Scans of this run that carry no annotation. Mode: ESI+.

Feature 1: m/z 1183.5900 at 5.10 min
569.2898 [52]
625.1603 [999]
626.1646 [276]
627.1425 [62]
627.1691 [75]
828.3913 [48]
1005.5276 [61]

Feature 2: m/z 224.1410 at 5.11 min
60.0796 [37]
79.0543 [137]
93.0705 [336]
94.0739 [33]
101.9500 [190]
119.0492 [52]
121.0652 [282]
138.9718 [38]
165.0551 [999]
166.0584 [79]

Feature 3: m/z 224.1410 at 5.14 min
58.0648 [67]
79.0546 [70]
91.0555 [33]
93.0700 [257]
97.9693 [42]
101.9488 [190]
119.0484 [31]
121.0657 [292]
142.9757 [33]
165.0554 [999]
166.0581 [69]
182.9591 [39]

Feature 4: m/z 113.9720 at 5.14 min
59.0739 [500]
72.9383 [389]
73.0000 [999]
74.0946 [195]
77.0381 [767]
79.0585 [200]
80.9802 [171]
82.9919 [536]
85.8821 [426]
89.0414 [329]
91.0526 [548]
98.0534 [804]
102.9528 [329]

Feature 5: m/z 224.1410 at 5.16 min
79.0553 [83]
93.0705 [348]
97.9694 [45]
101.9507 [238]
119.0504 [54]
121.0651 [340]
122.0693 [32]
137.9657 [47]
138.9689 [35]
142.9779 [39]
165.0561 [999]
166.0593 [123]

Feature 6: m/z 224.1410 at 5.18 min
79.0546 [111]
93.0705 [325]
94.0745 [39]
101.9504 [191]
121.0647 [293]
137.9667 [34]
165.0554 [999]
166.0583 [108]
175.1476 [52]
187.1315 [147]

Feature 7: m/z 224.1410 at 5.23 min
58.0664 [32]
79.0537 [94]
93.0704 [308]
94.0731 [33]
97.9677 [59]
101.9499 [152]
119.0495 [35]
121.0657 [243]
137.9658 [37]
141.9607 [42]
142.9774 [33]
165.0554 [999]
166.0585 [106]
175.1500 [57]
187.1317 [97]
195.0068 [64]

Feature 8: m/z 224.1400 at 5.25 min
58.0646 [49]
60.0819 [36]
79.0550 [145]
93.0702 [428]
95.0854 [42]
97.9700 [38]
101.9509 [171]
119.0499 [37]
121.0656 [311]
122.0685 [36]
142.9764 [43]
165.0553 [999]
166.0572 [134]
175.1512 [35]
187.1307 [34]

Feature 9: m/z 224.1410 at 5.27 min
79.0544 [79]
93.0702 [308]
95.0855 [56]
97.9694 [38]
101.9515 [124]
121.0655 [284]
137.9635 [30]
165.0550 [999]
166.0601 [77]

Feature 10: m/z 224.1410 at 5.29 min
79.0549 [70]
81.0707 [35]
93.0705 [281]
94.0735 [34]
95.0856 [38]
97.9699 [39]
101.9510 [189]
109.1014 [45]
121.0652 [280]
165.0550 [999]
166.0601 [82]

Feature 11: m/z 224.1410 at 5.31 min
60.0802 [33]
79.0539 [91]
93.0697 [349]
95.0863 [60]
97.9693 [48]
101.9502 [203]
121.0647 [270]
141.9631 [38]
142.9799 [48]
165.0553 [999]
166.0596 [91]
175.1496 [50]

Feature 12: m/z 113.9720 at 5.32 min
58.0653 [797]
59.0721 [999]
77.0405 [108]
86.0640 [135]
92.9971 [378]
103.0614 [155]

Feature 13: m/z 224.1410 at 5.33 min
58.0648 [37]
79.0550 [31]
81.0696 [33]
93.0700 [302]
94.0749 [38]
95.0865 [40]
97.9701 [32]
101.9502 [159]
119.0492 [56]
121.0651 [309]
138.9718 [46]
165.0556 [999]
166.0573 [102]
175.1523 [34]

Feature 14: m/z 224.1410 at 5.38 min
58.0630 [49]
60.0820 [35]
79.0548 [98]
93.0705 [328]
94.0728 [35]
95.0863 [65]
97.9698 [40]
101.9502 [246]
109.1028 [42]
119.0499 [32]
119.0862 [34]
121.0667 [267]
122.0686 [31]
165.0557 [999]
166.0602 [126]
175.1503 [65]
207.0312 [66]

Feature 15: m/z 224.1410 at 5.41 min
60.0803 [39]
79.0550 [47]
91.0536 [30]
93.0704 [357]
95.0864 [31]
97.9677 [32]
99.9714 [35]
101.9505 [228]
109.1022 [36]
119.0476 [52]
121.0658 [274]
122.0690 [42]
137.9654 [32]
141.9578 [36]
142.9760 [33]
165.0552 [999]
166.0589 [91]
175.1476 [60]
182.9605 [33]
207.0322 [193]
208.0306 [61]
209.0306 [64]

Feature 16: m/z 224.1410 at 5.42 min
58.0649 [33]
79.0546 [68]
91.0533 [36]
93.0707 [377]
97.9701 [38]
99.9698 [32]
101.9507 [188]
119.0521 [48]
121.0648 [266]
165.0553 [999]
166.0591 [118]
167.0026 [31]
207.0300 [76]

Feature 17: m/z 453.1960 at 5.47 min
111.0446 [50]
149.0238 [52]
155.0711 [999]
156.0744 [88]
193.0500 [414]
194.0535 [47]
237.0760 [542]
238.0788 [77]
281.1021 [213]
282.1061 [34]
347.1124 [51]
365.1238 [157]
366.1263 [37]
409.1497 [783]
410.1514 [180]
411.1542 [32]

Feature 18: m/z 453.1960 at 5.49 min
111.0442 [60]
149.0220 [36]
155.0706 [999]
156.0732 [85]
193.0501 [403]
194.0544 [40]
237.0762 [621]
238.0790 [107]
281.1007 [224]
347.1115 [40]
365.1224 [228]
409.1503 [918]
410.1525 [162]
411.1568 [65]
413.2613 [34]

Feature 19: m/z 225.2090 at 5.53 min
61.0389 [33]
83.0857 [102]
100.1129 [999]
101.1156 [70]
143.1188 [306]
144.1223 [33]
165.0553 [87]

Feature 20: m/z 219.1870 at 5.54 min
92.0490 [84]
95.0499 [44]
107.0862 [53]
118.9204 [120]
119.0493 [331]
119.0844 [81]
121.1028 [43]
128.0618 [71]
135.0446 [106]
136.9317 [999]
142.0712 [50]
163.0416 [200]
163.0782 [73]
165.0634 [61]
168.0742 [58]
177.9538 [79]
178.1245 [484]
203.1420 [603]
204.1451 [122]
205.0844 [51]
205.1509 [62]
207.0354 [89]

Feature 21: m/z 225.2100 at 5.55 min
83.0860 [118]
93.0699 [46]
100.1127 [999]
101.1152 [64]
101.9506 [36]
121.0657 [40]
143.1183 [321]
165.0560 [123]

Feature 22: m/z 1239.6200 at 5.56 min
163.0596 [45]
339.0942 [71]
407.3291 [42]
419.3350 [76]
425.3389 [46]
497.3652 [63]
625.1595 [999]
626.1641 [253]
637.4109 [184]

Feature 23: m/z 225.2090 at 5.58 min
60.0811 [34]
61.0392 [32]
79.0539 [66]
83.0857 [142]
93.0701 [176]
100.1127 [999]
101.1146 [60]
101.9506 [174]
119.0518 [43]
121.0647 [190]
143.1178 [314]
165.0551 [719]
166.0580 [77]
167.0641 [49]

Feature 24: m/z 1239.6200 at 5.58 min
191.1768 [45]
279.1331 [37]
339.0942 [59]
419.3274 [44]
437.3423 [85]
625.1578 [999]
626.1413 [62]
626.1709 [126]
637.4076 [108]

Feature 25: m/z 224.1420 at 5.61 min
58.0646 [38]
79.0545 [93]
83.0860 [55]
93.0692 [280]
97.9700 [32]
100.1123 [424]
101.9507 [216]
121.0659 [294]
141.9591 [35]
143.1191 [142]
165.0552 [999]
166.0573 [109]

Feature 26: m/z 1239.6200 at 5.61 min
148.9478 [105]
149.1246 [108]
174.0684 [104]
273.0689 [131]
409.1844 [109]
410.6858 [102]
437.3391 [142]
479.3501 [102]
496.3610 [126]
520.2675 [140]
601.4030 [140]
625.1577 [999]
625.2045 [196]
626.1454 [295]
626.3918 [100]
770.2926 [122]
849.8309 [102]
867.4314 [102]
897.5161 [138]
901.1547 [113]
909.8834 [100]
943.1182 [100]

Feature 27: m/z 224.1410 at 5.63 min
79.0544 [63]
93.0701 [358]
100.1135 [251]
101.9502 [200]
119.0495 [39]
121.0646 [257]
143.1189 [67]
165.0550 [999]
166.0585 [128]
182.9606 [38]

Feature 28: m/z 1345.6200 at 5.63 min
320.0470 [71]
343.0679 [66]
625.1166 [67]
625.1542 [755]
625.3881 [75]
626.1586 [65]
626.1755 [141]
743.4108 [999]
744.4158 [264]
745.4081 [103]
1098.9485 [62]
1296.9680 [86]
1298.5341 [86]
1332.9701 [62]

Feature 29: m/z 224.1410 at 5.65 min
58.0641 [35]
79.0529 [50]
83.0880 [39]
93.0700 [317]
97.9690 [41]
100.1128 [204]
101.9505 [168]
119.0483 [71]
121.0654 [282]
137.9647 [36]
143.1190 [39]
165.0551 [999]
166.0586 [103]

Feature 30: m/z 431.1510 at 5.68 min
121.1170 [203]
135.1195 [193]
137.1332 [201]
149.0253 [301]
203.1755 [296]
227.1447 [161]
243.1288 [389]
249.7327 [176]
269.0787 [168]
341.0604 [171]
342.0561 [262]
342.0779 [507]
343.0705 [421]
385.0953 [254]
386.0982 [999]
387.0915 [182]
390.1207 [176]
391.0941 [218]
393.1867 [439]
412.1639 [168]
414.3052 [163]
417.3114 [316]

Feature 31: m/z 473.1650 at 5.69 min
149.0235 [94]
193.0486 [34]
341.0656 [193]
342.0698 [34]
385.0928 [458]
386.0963 [100]
429.1187 [999]
430.1229 [262]
431.1285 [35]

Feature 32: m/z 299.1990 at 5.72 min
145.1210 [999]
211.0125 [533]
240.2293 [632]
241.2398 [585]
249.2463 [538]

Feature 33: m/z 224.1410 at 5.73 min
58.0658 [47]
79.0542 [90]
91.0536 [34]
93.0706 [374]
100.1129 [158]
101.9501 [210]
119.0480 [33]
121.0655 [325]
122.0684 [39]
142.9753 [47]
143.1172 [50]
165.0549 [999]
166.0584 [138]

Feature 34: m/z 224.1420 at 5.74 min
58.0664 [56]
79.0539 [56]
93.0701 [326]
100.1120 [106]
101.9516 [190]
119.0504 [53]
121.0651 [288]
143.1180 [45]
165.0554 [999]
166.0561 [86]

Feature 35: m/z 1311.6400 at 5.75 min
163.0678 [69]
339.0880 [170]
339.1100 [57]
419.3238 [164]
420.3254 [70]
489.3765 [63]
497.3603 [107]
511.3585 [138]
512.3702 [59]
529.3726 [136]
530.3684 [62]
655.1659 [999]
656.1723 [241]

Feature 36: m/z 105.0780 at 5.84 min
67.0288 [334]
77.0383 [999]
79.0494 [517]
79.0581 [246]

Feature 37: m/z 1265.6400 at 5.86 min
163.0603 [486]
229.1603 [158]
295.1020 [228]
309.0820 [197]
321.0814 [222]
339.0927 [805]
407.3326 [411]
408.3342 [153]
419.3306 [569]
420.3346 [208]
425.3409 [254]
437.3418 [798]
438.3448 [307]
455.3538 [285]
479.3521 [389]
497.3624 [999]
498.3662 [292]
515.3732 [460]
537.3744 [248]
555.3844 [235]
613.3730 [172]
673.3936 [284]

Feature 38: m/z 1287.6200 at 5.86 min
625.1602 [999]
626.1646 [284]
627.1692 [55]
685.4066 [202]
686.4044 [100]

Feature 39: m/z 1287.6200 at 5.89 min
419.3344 [50]
625.1580 [999]
626.1624 [206]
685.4058 [155]
686.4116 [84]

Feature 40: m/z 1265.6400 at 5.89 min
131.0495 [235]
163.0602 [654]
295.1026 [290]
309.0803 [251]
339.0917 [899]
407.3330 [575]
419.3308 [638]
420.3340 [307]
425.3458 [417]
437.3384 [999]
438.3474 [254]
449.3438 [232]
455.3518 [290]
467.3560 [273]
479.3561 [260]
497.3638 [755]
498.3658 [248]
555.3835 [350]
567.3826 [245]
585.3899 [362]
586.3972 [221]
603.4034 [338]

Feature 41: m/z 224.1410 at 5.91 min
60.0808 [33]
79.0539 [79]
91.0541 [46]
93.0703 [402]
100.1122 [101]
101.9507 [150]
119.0502 [49]
121.0653 [352]
165.0557 [999]
166.0578 [67]

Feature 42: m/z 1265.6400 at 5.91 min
163.0576 [241]
191.1799 [297]
273.0589 [273]
309.0828 [337]
321.0888 [438]
339.0886 [516]
402.3241 [232]
407.3260 [349]
419.3264 [648]
420.3368 [274]
425.3531 [242]
437.3430 [999]
438.3453 [415]
455.3478 [467]
456.3511 [240]
497.3580 [422]
498.3554 [232]
555.3916 [332]
585.3854 [237]
609.1927 [244]
645.4158 [233]
692.4094 [236]

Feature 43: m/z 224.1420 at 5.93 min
58.0667 [32]
79.0545 [83]
91.0552 [40]
93.0705 [401]
100.1114 [100]
101.9512 [168]
119.0506 [47]
121.0657 [265]
165.0550 [999]
166.0561 [164]

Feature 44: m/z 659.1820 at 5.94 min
146.0871 [103]
177.0923 [106]
191.1838 [104]
207.0979 [200]
211.1450 [219]
229.1632 [98]
269.1367 [188]
283.1509 [999]
291.0451 [136]
315.1776 [255]
345.1905 [193]
359.1909 [100]
359.2101 [396]
377.0439 [111]
391.3329 [161]
420.3262 [164]
438.3339 [105]
537.1331 [111]
597.3175 [140]
619.3870 [178]
620.4051 [101]
625.1721 [122]

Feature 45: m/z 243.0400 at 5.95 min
72.0446 [999]
76.0231 [126]
88.0225 [54]
133.0531 [151]
136.0221 [141]
149.0299 [223]
150.0008 [57]
153.9786 [710]
154.9848 [194]
155.9764 [81]
162.0796 [459]
163.0860 [85]
164.0405 [401]
178.0563 [83]
179.0645 [852]
180.0685 [80]
181.0601 [46]
194.0526 [69]
195.0596 [419]
196.0583 [47]
197.9672 [108]
225.0162 [93]

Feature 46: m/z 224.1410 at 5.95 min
79.0546 [121]
93.0706 [307]
99.9700 [35]
100.1136 [70]
101.9501 [215]
119.0503 [57]
121.0665 [273]
142.9771 [37]
143.9574 [37]
165.0553 [999]
166.0594 [130]

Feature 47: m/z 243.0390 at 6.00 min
72.0461 [999]
93.0696 [145]
98.9788 [136]
114.9568 [393]
115.0419 [315]
124.0861 [348]
133.0535 [173]
136.0200 [266]
142.0859 [191]
145.1009 [173]
149.0328 [230]
153.9799 [674]
160.9468 [162]
162.9857 [151]
164.0424 [297]
168.0447 [162]
179.0623 [686]
182.9096 [147]
195.0619 [719]
200.9174 [125]
214.1648 [164]
225.0137 [132]

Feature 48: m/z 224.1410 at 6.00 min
58.0656 [35]
60.0805 [39]
79.0553 [117]
91.0569 [45]
93.0700 [312]
100.1124 [73]
101.9503 [140]
119.0508 [60]
121.0654 [327]
137.9652 [42]
138.9713 [39]
165.0552 [999]
166.0585 [74]

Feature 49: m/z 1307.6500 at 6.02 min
131.0501 [557]
163.0612 [417]
295.1014 [285]
307.0808 [164]
321.0808 [223]
339.0929 [623]
401.3209 [200]
407.3321 [311]
419.3308 [643]
420.3355 [275]
437.3414 [309]
449.3439 [257]
467.3521 [337]
479.3537 [187]
497.3625 [236]
537.3754 [465]
538.3761 [243]
555.3853 [999]
556.3875 [406]
627.4078 [227]
731.4139 [539]
732.4198 [265]

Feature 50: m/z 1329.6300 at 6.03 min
419.3269 [60]
625.1578 [999]
626.1587 [300]
727.4218 [756]
728.4158 [386]
729.4236 [122]
731.4197 [84]

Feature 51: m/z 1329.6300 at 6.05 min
131.0521 [55]
625.1597 [999]
626.1646 [255]
627.1642 [71]
727.4169 [653]
728.4199 [309]
729.4210 [65]

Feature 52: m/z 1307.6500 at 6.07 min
131.0497 [405]
163.0607 [384]
201.1274 [160]
295.1028 [192]
307.0820 [168]
309.0816 [166]
321.0823 [146]
339.0933 [533]
401.3224 [202]
407.3316 [208]
419.3310 [477]
437.3408 [237]
471.1371 [136]
479.3526 [190]
537.3730 [511]
538.3747 [211]
555.3831 [999]
556.3873 [486]
585.3911 [150]
627.4014 [181]
731.4130 [565]
732.4184 [269]

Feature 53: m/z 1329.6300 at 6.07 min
625.1581 [999]
626.1565 [296]
627.1708 [82]
727.4175 [564]
728.4234 [294]

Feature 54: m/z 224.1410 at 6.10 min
58.0656 [41]
79.0538 [95]
93.0702 [406]
100.1134 [41]
101.9504 [139]
119.0499 [45]
121.0652 [284]
165.0556 [999]
166.0589 [117]

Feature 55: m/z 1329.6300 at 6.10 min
453.3366 [147]
618.2943 [100]
622.6292 [58]
625.1516 [999]
625.1953 [73]
626.1429 [102]
646.4140 [58]
727.4123 [437]
728.3934 [161]
728.4290 [171]
816.2898 [95]
1229.5522 [78]
1245.4033 [76]

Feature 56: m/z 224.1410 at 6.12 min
58.0648 [41]
79.0537 [54]
79.0615 [34]
93.0703 [306]
100.1128 [61]
101.9500 [187]
119.0485 [48]
121.0657 [354]
122.0696 [60]
142.9804 [47]
165.0552 [999]
166.0566 [103]

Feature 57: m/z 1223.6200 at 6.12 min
163.0596 [206]
166.1941 [142]
295.1100 [155]
339.0968 [134]
391.3354 [555]
392.3510 [189]
403.3380 [164]
421.3410 [354]
421.3606 [217]
422.3436 [253]
439.3530 [678]
439.3771 [185]
440.3613 [264]
457.3703 [149]
615.3967 [153]
623.6473 [192]
625.1580 [999]
626.1668 [168]
627.1880 [168]
648.3753 [158]
795.4414 [134]
832.4083 [166]

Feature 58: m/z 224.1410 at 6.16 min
58.0648 [40]
79.0551 [89]
83.0849 [33]
93.0702 [340]
100.1118 [72]
101.9508 [160]
119.0499 [49]
121.0653 [282]
138.9692 [32]
142.9744 [47]
165.0546 [999]
166.0597 [94]

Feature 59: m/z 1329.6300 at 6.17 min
223.1527 [163]
323.0770 [140]
401.2998 [118]
479.3373 [144]
612.1927 [131]
613.3185 [448]
625.1548 [999]
625.1768 [371]
626.1425 [150]
627.1458 [186]
655.1541 [190]
687.4425 [154]
727.4105 [167]
727.4457 [301]
728.4220 [529]
838.9730 [176]
1137.5111 [137]
1190.5171 [112]
1264.9366 [195]
1280.4664 [125]
1305.6395 [114]
1315.5428 [161]

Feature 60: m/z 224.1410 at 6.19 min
58.0645 [34]
79.0558 [115]
91.0531 [57]
93.0704 [395]
100.1125 [63]
101.9498 [128]
119.0505 [68]
121.0648 [247]
122.0695 [36]
142.9787 [38]
165.0553 [999]
166.0595 [105]

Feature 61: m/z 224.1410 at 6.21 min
58.0662 [41]
60.0800 [30]
79.0539 [90]
91.0546 [33]
93.0706 [340]
99.9694 [32]
100.1137 [70]
101.9504 [169]
119.0482 [63]
121.0655 [289]
165.0552 [999]
166.0579 [90]

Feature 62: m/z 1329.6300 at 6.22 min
385.6972 [82]
405.3230 [78]
407.3338 [97]
409.1699 [79]
419.3270 [97]
435.3251 [139]
453.3259 [96]
482.1107 [96]
496.4281 [78]
549.3735 [78]
553.3940 [109]
625.1615 [851]
626.1599 [262]
626.1922 [109]
727.4155 [999]
728.4201 [450]
729.4199 [98]
731.4357 [79]
806.6547 [117]
808.4678 [97]
845.1889 [80]
1062.5204 [81]

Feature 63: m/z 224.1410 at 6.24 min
58.0644 [53]
60.0811 [31]
79.0543 [76]
93.0705 [312]
100.1129 [32]
101.9509 [159]
119.0491 [32]
121.0657 [317]
137.9666 [32]
165.0552 [999]
166.0590 [127]

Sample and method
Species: Camellia sinensis
Study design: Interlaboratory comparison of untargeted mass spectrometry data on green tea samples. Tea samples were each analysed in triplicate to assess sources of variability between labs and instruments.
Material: green tea
Data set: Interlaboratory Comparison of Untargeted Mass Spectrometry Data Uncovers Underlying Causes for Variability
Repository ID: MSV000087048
